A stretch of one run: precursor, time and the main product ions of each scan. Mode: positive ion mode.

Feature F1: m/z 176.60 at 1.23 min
m_z: [176.70, 158.98, 153.44, 148.84, 157.94, 132.91, 135.07, 166.27, 120.51, 174.46, 106.15, 171.46, 134.09, 143.12, 164.25, 92.90, 131.85, 118.61, 149.94, 130.93, 56.37, 137.19, 162.09, 135.98]
rel: [100, 32, 18, 17, 16, 13, 8, 6, 6, 5, 4, 4, 4, 3, 3, 3, 3, 1, 1, 1, 1, 1, 1, 1]

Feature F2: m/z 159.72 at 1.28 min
m_z: [128.82, 146.72, 88.77, 159.62, 114.68, 141.94, 129.87, 131.95, 70.89, 125.64, 149.63, 115.88, 146.10, 89.76, 140.62, 131.02, 148.75, 108.05, 136.90, 103.77, 119.90, 106.70, 55.50, 69.80, 147.77, 104.53, 144.70, 154.03]
rel: [100, 64, 58, 38, 35, 25, 19, 16, 15, 14, 13, 10, 9, 9, 9, 7, 6, 6, 5, 5, 4, 4, 3, 3, 3, 2, 2, 1]

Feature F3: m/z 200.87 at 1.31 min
m_z: [128.79, 182.91, 110.84, 146.72, 177.64, 200.95, 127.80, 100.86, 118.85, 158.93, 126.84, 82.89, 152.97]
rel: [100, 32, 14, 14, 4, 3, 3, 2, 2, 1, 1, 1, 1]

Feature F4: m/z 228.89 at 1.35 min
m_z: [210.90, 146.73, 128.78, 140.93, 192.90, 210.27, 110.87, 82.80, 100.76, 127.84, 228.95, 70.83, 158.46, 110.03, 139.71, 83.99, 167.61, 156.95, 186.68, 165.00, 187.40]
rel: [100, 75, 54, 24, 17, 8, 6, 6, 5, 4, 3, 2, 2, 2, 2, 2, 1, 1, 1, 1, 1]

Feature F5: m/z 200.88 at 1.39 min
m_z: [128.84, 182.93, 146.83, 110.90, 128.19, 100.69, 146.19, 164.82, 188.64, 200.78, 136.78]
rel: [100, 35, 24, 15, 13, 3, 3, 3, 2, 1, 1]

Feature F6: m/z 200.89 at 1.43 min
m_z: [128.77, 182.85, 146.68, 110.82, 100.88, 200.98, 177.69, 152.74, 164.95, 195.33, 106.83]
rel: [100, 40, 12, 10, 3, 2, 1, 1, 1, 1, 1]

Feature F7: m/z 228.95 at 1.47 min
m_z: [210.87, 146.77, 128.87, 140.87, 193.03, 128.05, 110.74, 100.87, 70.88, 210.11, 179.10, 82.89, 228.78, 145.94, 157.13, 166.99, 192.34, 223.08]
rel: [100, 63, 46, 22, 12, 7, 5, 4, 3, 2, 2, 2, 2, 2, 1, 1, 1, 1]

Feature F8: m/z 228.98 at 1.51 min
m_z: [210.90, 128.83, 146.82, 193.01, 140.84, 146.07, 210.18, 100.86, 110.91, 200.99, 71.06, 186.60, 228.67, 81.03, 202.31, 83.01, 125.33, 155.10, 86.06, 172.11, 144.55]
rel: [100, 65, 62, 23, 10, 10, 9, 7, 7, 6, 5, 4, 3, 3, 2, 2, 2, 2, 1, 1, 1]

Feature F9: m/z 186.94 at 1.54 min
m_z: [181.60, 163.72, 172.60, 146.66, 128.86, 173.22, 114.74, 153.59, 135.81, 163.06, 129.77, 141.95, 179.65, 154.77, 169.88, 176.46, 99.86, 131.87, 159.59, 186.96, 162.35, 169.28, 145.61, 142.88, 167.97, 113.60, 107.85, 158.93, 88.89, 82.04, 130.91, 81.05, 121.04, 71.07, 145.01]
rel: [100, 80, 35, 32, 20, 16, 15, 13, 12, 11, 11, 9, 8, 8, 7, 7, 7, 7, 6, 5, 5, 5, 5, 5, 4, 4, 4, 3, 3, 3, 2, 2, 1, 1, 1]

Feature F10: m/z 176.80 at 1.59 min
m_z: [158.93, 176.85, 158.21, 134.53, 119.83, 148.97, 135.14, 92.92, 164.44, 162.14, 132.85, 165.64, 168.62, 113.61, 166.50, 130.75]
rel: [100, 82, 6, 6, 4, 4, 3, 3, 3, 2, 2, 2, 2, 1, 1, 1]

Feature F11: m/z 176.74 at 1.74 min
m_z: [158.93, 176.84, 158.27, 134.96, 149.22, 130.68, 172.89, 133.00, 121.00, 105.91, 164.57, 165.75, 116.99, 58.94]
rel: [100, 87, 12, 10, 6, 4, 3, 3, 2, 2, 2, 1, 1, 1]

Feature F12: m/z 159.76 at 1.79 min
m_z: [128.83, 146.64, 88.86, 159.41, 131.03, 114.79, 106.58, 141.72, 129.54, 131.80, 149.04, 78.66, 89.77, 96.87, 111.85, 88.17, 153.71, 135.87, 116.98, 148.06, 115.86, 157.96, 125.80, 71.80, 70.94, 114.14, 149.69, 141.02, 124.91, 146.02, 122.47, 99.86, 55.95, 135.01, 142.83]
rel: [100, 75, 47, 46, 44, 38, 30, 22, 21, 14, 14, 10, 10, 10, 8, 7, 7, 7, 6, 6, 6, 6, 6, 5, 5, 4, 3, 3, 3, 3, 3, 2, 2, 2, 1]

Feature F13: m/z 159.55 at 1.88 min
m_z: [128.85, 146.63, 88.83, 130.94, 114.85, 106.79, 159.75, 96.92, 153.64, 103.76, 141.79, 81.07, 115.69, 125.39, 119.58, 148.81, 135.81, 143.77, 107.89, 131.85, 133.72, 124.05, 149.89, 140.68, 144.76, 71.00, 56.91]
rel: [100, 86, 45, 40, 26, 22, 21, 20, 19, 19, 19, 18, 18, 16, 12, 12, 11, 11, 11, 11, 9, 8, 8, 7, 6, 3, 2]

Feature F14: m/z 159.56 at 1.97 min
m_z: [128.79, 88.82, 130.93, 146.67, 114.36, 106.65, 159.60, 148.90, 131.92, 115.34, 153.86, 129.76, 145.80, 78.99, 127.40, 71.04, 55.95, 141.90, 141.17, 133.91, 135.98, 118.09, 124.80, 96.76, 116.94, 149.71, 82.05, 107.74, 140.50, 144.73, 116.03, 105.97, 72.00]
rel: [100, 89, 51, 48, 38, 36, 28, 27, 26, 22, 20, 20, 19, 19, 17, 16, 15, 15, 15, 15, 14, 11, 10, 10, 10, 9, 9, 8, 8, 8, 7, 6, 3]

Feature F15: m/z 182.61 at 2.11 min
m_z: [159.58, 141.77, 128.82, 158.25, 177.41, 182.66, 110.90, 164.96, 140.89, 153.97]
rel: [100, 24, 12, 6, 6, 5, 4, 3, 2, 1]

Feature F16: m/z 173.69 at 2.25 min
m_z: [173.46, 169.14, 144.76, 145.82, 155.90, 132.08, 158.83, 154.69, 149.67, 162.46, 170.10, 140.68, 163.53, 150.81, 137.64, 166.53, 119.59, 153.19, 117.07, 171.97, 160.91, 128.56, 161.67]
rel: [100, 42, 37, 35, 34, 34, 33, 20, 16, 15, 15, 14, 13, 12, 11, 10, 9, 8, 6, 5, 5, 2, 1]

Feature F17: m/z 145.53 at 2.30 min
m_z: [134.49, 145.77, 127.95, 141.86, 116.60, 117.66, 135.69, 114.86, 105.96, 127.08]
rel: [100, 73, 18, 13, 9, 8, 7, 3, 2, 2]

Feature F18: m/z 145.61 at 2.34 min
m_z: [145.70, 116.88, 134.78, 142.90, 132.63, 118.05, 135.81, 123.28, 133.45, 128.07, 106.19, 118.76, 141.75, 119.66, 104.74, 86.85, 98.84, 115.97, 73.90]
rel: [100, 28, 23, 14, 12, 10, 9, 7, 5, 4, 3, 3, 3, 3, 3, 2, 2, 2, 2]

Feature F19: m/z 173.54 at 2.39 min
m_z: [158.78, 149.76, 161.36, 154.88, 140.77, 170.08, 145.37, 163.75, 114.64, 167.01, 162.61, 131.32, 154.22, 118.23, 156.00]
rel: [100, 99, 88, 47, 42, 41, 37, 25, 18, 18, 15, 9, 8, 7, 2]

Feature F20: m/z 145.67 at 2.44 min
m_z: [135.96, 106.17, 145.90, 142.66, 130.03, 56.65, 122.00, 116.96, 127.97, 100.28, 117.91, 126.94]
rel: [100, 94, 71, 69, 44, 34, 32, 29, 19, 18, 14, 9]

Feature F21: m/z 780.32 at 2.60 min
m_z: [664.37, 548.47, 546.42, 662.34, 722.32, 606.46, 430.51, 720.36, 762.54, 663.76, 604.52, 432.31, 254.52, 726.42, 602.41, 490.56, 544.55, 488.82, 374.77, 485.55, 487.35]
rel: [100, 34, 26, 26, 22, 14, 12, 9, 6, 6, 5, 5, 5, 4, 3, 3, 3, 2, 2, 1, 1]

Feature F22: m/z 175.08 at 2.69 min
m_z: [157.99, 59.85, 157.04, 115.94, 130.02, 156.35, 69.94, 112.24, 111.34, 145.03, 132.90, 114.91, 132.21, 146.15, 129.02, 113.96, 105.77, 142.77, 97.73, 151.73, 149.62, 140.22, 110.28, 71.97]
rel: [100, 84, 84, 60, 28, 27, 23, 13, 12, 7, 6, 6, 6, 5, 4, 4, 4, 4, 4, 3, 3, 3, 3, 1]

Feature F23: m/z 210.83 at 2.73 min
m_z: [192.91, 183.01, 69.92, 186.78, 126.91, 85.89, 193.99, 129.05, 166.99, 141.08, 155.07, 156.97, 164.79, 166.13, 99.10, 104.99, 154.34, 147.13, 134.26, 132.81, 180.75, 174.93, 130.91, 174.21, 192.17, 149.43, 101.01, 95.00, 80.77, 91.33, 137.38, 81.80, 179.09, 110.86, 203.68, 82.97]
rel: [100, 40, 24, 20, 19, 18, 13, 9, 8, 7, 7, 6, 6, 5, 5, 5, 5, 4, 4, 4, 4, 3, 3, 3, 3, 3, 2, 2, 2, 2, 2, 2, 2, 2, 1, 1]

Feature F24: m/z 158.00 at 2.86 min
m_z: [124.66, 140.82, 106.75, 140.13, 96.77, 128.85, 114.82, 138.88, 147.77, 147.04, 126.80, 123.70, 111.02, 142.69, 98.01, 129.82, 101.84, 70.97, 88.14, 91.18, 82.82, 141.91]
rel: [100, 40, 33, 18, 10, 9, 7, 6, 5, 5, 4, 4, 4, 4, 3, 2, 2, 2, 2, 1, 1, 1]

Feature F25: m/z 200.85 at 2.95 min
m_z: [128.77, 182.91, 146.82, 110.81, 100.81, 164.72, 145.44, 82.99, 127.84]
rel: [100, 27, 19, 15, 3, 2, 2, 1, 1]

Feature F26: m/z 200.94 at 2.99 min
m_z: [128.79, 182.81, 146.69, 110.83, 101.03, 152.88, 127.56, 164.85, 125.81]
rel: [100, 28, 21, 17, 4, 3, 3, 1, 1]

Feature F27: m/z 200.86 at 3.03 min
m_z: [128.77, 182.91, 146.81, 110.91, 127.88, 164.99, 152.44, 182.12, 145.82, 177.46, 100.90, 200.80, 136.71]
rel: [100, 31, 20, 15, 4, 3, 2, 2, 1, 1, 1, 1, 1]

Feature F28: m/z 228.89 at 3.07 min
m_z: [210.89, 128.80, 146.84, 193.00, 140.92, 110.72, 146.12, 100.85, 209.82, 82.76, 71.04, 175.04, 160.61]
rel: [100, 56, 55, 23, 10, 7, 6, 5, 2, 2, 2, 1, 1]

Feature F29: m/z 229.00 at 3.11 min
m_z: [210.92, 128.74, 146.76, 193.08, 140.75, 210.24, 110.72, 70.95, 144.94, 130.52, 228.92, 126.68, 100.90, 208.90, 181.71]
rel: [100, 63, 58, 35, 12, 10, 8, 5, 5, 3, 3, 3, 2, 1, 1]

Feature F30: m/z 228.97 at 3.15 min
m_z: [210.92, 146.81, 128.82, 192.98, 140.85, 210.21, 110.66, 192.31, 82.92, 100.88, 140.13, 145.72, 127.76, 158.80, 109.01, 209.12, 134.33, 70.97, 144.08, 201.24, 165.06]
rel: [100, 53, 52, 27, 21, 11, 10, 6, 5, 4, 3, 3, 3, 2, 2, 2, 2, 1, 1, 1, 1]

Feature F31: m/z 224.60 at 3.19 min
m_z: [164.80, 179.90, 180.99, 120.85, 78.88, 205.94, 200.42, 210.62, 224.90, 183.21, 160.24, 93.21, 109.13, 182.36, 191.82, 206.89, 195.08, 214.80, 216.78, 118.65]
rel: [100, 28, 26, 19, 12, 11, 9, 8, 7, 7, 6, 4, 4, 4, 4, 3, 3, 2, 2, 2]

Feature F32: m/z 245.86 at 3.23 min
m_z: [228.91, 184.74, 227.07, 219.00, 222.54, 227.78, 240.37, 223.39, 225.85, 218.03, 199.35, 236.68, 216.97, 201.90, 120.12, 69.97, 157.18, 210.87, 182.80, 165.79, 169.20, 109.16, 173.10, 151.07, 157.82, 120.97, 114.98, 213.15, 188.96, 220.57, 170.96, 241.67, 81.06, 167.61, 147.08, 232.58]
rel: [100, 11, 11, 8, 7, 7, 7, 6, 6, 6, 6, 5, 5, 5, 4, 4, 4, 3, 3, 3, 3, 3, 2, 2, 2, 2, 2, 2, 1, 1, 1, 1, 1, 1, 1, 1]

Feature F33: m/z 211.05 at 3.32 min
m_z: [192.95, 183.03, 69.84, 126.85, 175.07, 85.99, 70.99, 194.17, 128.77, 154.92, 110.85, 112.69, 167.06, 156.95, 138.10, 80.87, 84.97, 164.94, 136.92, 108.53, 147.04, 140.85, 106.95, 148.71, 130.99, 98.11, 132.92, 100.70, 195.24, 95.00, 91.03, 147.73]
rel: [100, 37, 13, 11, 11, 10, 9, 9, 7, 7, 6, 6, 5, 4, 3, 3, 3, 3, 3, 2, 2, 2, 2, 2, 2, 2, 2, 1, 1, 1, 1, 1]

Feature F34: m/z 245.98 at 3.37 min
m_z: [228.90, 232.72, 206.80, 174.96, 132.97, 234.21, 232.11, 216.92, 214.05, 210.70, 149.23, 161.01, 142.04, 185.21, 207.45, 202.34, 224.03, 222.94, 228.01, 216.01, 137.81, 205.92, 162.57, 235.80, 86.05, 240.00, 227.10, 188.95, 217.59, 214.97, 237.48, 120.80, 71.24, 221.89, 226.33, 238.76]
rel: [100, 13, 8, 7, 6, 6, 5, 5, 5, 4, 4, 4, 4, 3, 3, 3, 3, 3, 3, 3, 3, 3, 3, 2, 2, 2, 2, 2, 2, 2, 2, 2, 2, 2, 1, 1]

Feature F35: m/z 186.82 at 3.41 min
m_z: [168.98, 181.48, 163.68, 170.22, 146.69, 128.89, 128.11, 141.03, 158.93, 70.01, 135.87, 186.90, 114.95, 172.73, 180.27, 144.49, 167.63, 159.75, 142.80, 153.41, 89.33, 158.04, 154.98, 83.57, 115.95, 124.68, 148.91, 130.10, 118.56, 160.52, 114.19, 161.13, 140.05, 105.90, 154.12, 130.86]
rel: [100, 66, 63, 40, 29, 25, 25, 22, 18, 15, 14, 14, 12, 11, 9, 7, 7, 7, 6, 6, 5, 5, 4, 4, 4, 4, 4, 4, 3, 3, 3, 3, 3, 3, 2, 2]

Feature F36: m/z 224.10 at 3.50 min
m_z: [164.84, 120.80, 93.08, 214.12, 221.05, 179.04, 213.04, 205.16, 205.96, 79.08, 167.79, 215.16, 90.98, 166.97, 163.15, 181.43]
rel: [100, 17, 16, 7, 5, 4, 3, 3, 3, 3, 3, 2, 2, 1, 1, 1]

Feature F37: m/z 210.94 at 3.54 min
m_z: [192.95, 69.98, 182.99, 126.96, 194.14, 154.96, 70.95, 110.88, 174.68, 140.97, 138.40, 108.78, 114.00, 165.02, 156.97, 197.50, 126.30, 128.30, 167.18, 86.04, 175.39, 195.05, 82.95, 166.07, 85.27, 148.50, 134.95, 191.59, 105.22, 209.06, 100.96, 94.96, 146.90]
rel: [100, 26, 26, 18, 12, 12, 7, 6, 6, 6, 5, 5, 5, 5, 5, 5, 4, 3, 3, 2, 2, 2, 2, 2, 2, 2, 1, 1, 1, 1, 1, 1, 1]

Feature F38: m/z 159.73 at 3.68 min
m_z: [130.83, 159.70, 78.98, 96.86, 128.87, 142.81, 141.93, 134.95, 132.39, 80.90, 146.85, 114.95, 158.15, 117.06, 141.26, 148.85, 124.82, 116.17, 135.58, 122.38, 105.51, 100.90, 54.45, 145.68, 114.05, 145.05, 123.06, 149.75]
rel: [100, 73, 45, 30, 28, 23, 20, 18, 18, 18, 11, 11, 9, 8, 8, 7, 7, 6, 5, 5, 5, 4, 4, 3, 3, 3, 2, 2]

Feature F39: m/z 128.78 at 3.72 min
m_z: [110.88, 100.84, 128.84, 99.77, 82.25, 84.09, 69.85, 96.79, 43.56, 57.79]
rel: [100, 20, 11, 8, 7, 6, 4, 3, 2, 1]

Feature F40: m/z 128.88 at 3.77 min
m_z: [110.86, 100.94, 100.06, 81.79, 44.03, 88.94, 84.09, 128.86, 85.83, 72.59, 71.11, 109.54, 86.92, 112.04, 45.97, 43.27, 117.20]
rel: [100, 18, 10, 7, 7, 6, 5, 4, 3, 3, 3, 2, 2, 2, 2, 1, 1]

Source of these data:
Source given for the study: lichen-associated bacterial communities
MS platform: Ion trap LC/MS Thermo
Preparation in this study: Bacterial extracts analysed by LC-MS on a Thermo ion trap instrument in positive ionisation mode.
Method: positive mode, ion trap LC-MS
Title: lichen-associated bacterial communities extracts positive mode
